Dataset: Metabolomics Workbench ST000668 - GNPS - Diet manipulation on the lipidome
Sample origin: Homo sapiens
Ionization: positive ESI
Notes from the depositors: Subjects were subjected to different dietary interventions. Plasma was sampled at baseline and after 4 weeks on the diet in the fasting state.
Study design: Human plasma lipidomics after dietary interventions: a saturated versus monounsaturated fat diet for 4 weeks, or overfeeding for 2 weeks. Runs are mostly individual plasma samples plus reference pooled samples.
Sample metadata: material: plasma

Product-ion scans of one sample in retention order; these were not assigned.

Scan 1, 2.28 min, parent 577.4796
strong (>30%): 553.2532 546.3524
medium (5-30%): 577.4811 573.4455 532.2775 489.2161 487.2790 433.1523 377.0892 120.0881 119.0849
weak (<5%): 573.4167 559.4703 506.2422 398.2040 264.1303 263.1258 133.0640

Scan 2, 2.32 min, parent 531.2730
strong (>30%): 531.2735 524.3691 184.0733
medium (5-30%): 133.0649 119.0857
weak (<5%): 506.3590 411.1801 397.1989

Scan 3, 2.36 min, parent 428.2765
strong (>30%): 383.3303 383.1985
medium (5-30%): 355.2843 355.1100 337.2697 301.2112 283.2631 263.2357 245.2275 119.0850
weak (<5%): 383.2833 372.3391 372.3081 372.2898 372.2665 355.3220 211.0507 147.1174

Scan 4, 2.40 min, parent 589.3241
strong (>30%): 589.3250 576.3315 531.2736
medium (5-30%): 576.4677 436.3433 411.1787 397.1973 352.3227 263.1268 133.0644 59.0625
weak (<5%): 558.4647 391.2837 335.2931 307.1167 280.2660 235.1466 119.0864

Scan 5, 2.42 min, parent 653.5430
strong (>30%): 653.5427 595.4917 577.4812 559.4689
medium (5-30%): 612.5181 589.4315 589.3218 435.3452 405.3717 391.3553 315.2517 297.2415 279.2309 59.0624
weak (<5%): 575.4664 541.4569 421.3691 263.2357

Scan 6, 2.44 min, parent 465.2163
strong (>30%): 149.0230
medium (5-30%): 391.2818 279.1585 167.0332
weak (<5%): 331.1453 300.2924 235.1464 209.0799 191.0687

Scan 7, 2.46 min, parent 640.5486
strong (>30%): 640.5479 628.4975 597.4473
medium (5-30%): 628.3526 611.4718 577.4828 546.3511 496.4190 415.2527 283.1765 279.2313
weak (<5%): 595.4940 595.4385 561.3709 559.4666 487.2793 315.2516 177.1111

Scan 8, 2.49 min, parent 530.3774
strong (>30%): 524.3704 184.0731
medium (5-30%): 530.3781 506.3587
weak (<5%): 341.3059 124.9992

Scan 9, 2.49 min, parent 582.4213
strong (>30%): 546.3511 524.3690 487.2770
medium (5-30%): 562.3242 503.2513 184.0717
weak (<5%): 582.4245 530.3762 506.3591 341.3042

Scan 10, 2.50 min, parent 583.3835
strong (>30%): 583.3835 546.3503 219.1739
medium (5-30%): 562.3244 524.3685 487.2786
weak (<5%): 525.3729 184.0719

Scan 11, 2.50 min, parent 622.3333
strong (>30%): 583.3835 524.3715 219.1742
medium (5-30%): 622.3376 611.4152 562.3237 546.3505 525.3735 487.2762
weak (<5%): 611.3024 594.4861 503.2421 341.3093 203.1420 184.0724

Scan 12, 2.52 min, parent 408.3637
strong (>30%): 195.1216 149.0225
medium (5-30%): 408.3659 391.3403 391.2822 279.1584 167.0330 133.0859
weak (<5%): 209.0792 191.0707 177.1110 151.0960 89.0599 71.0867 57.0716
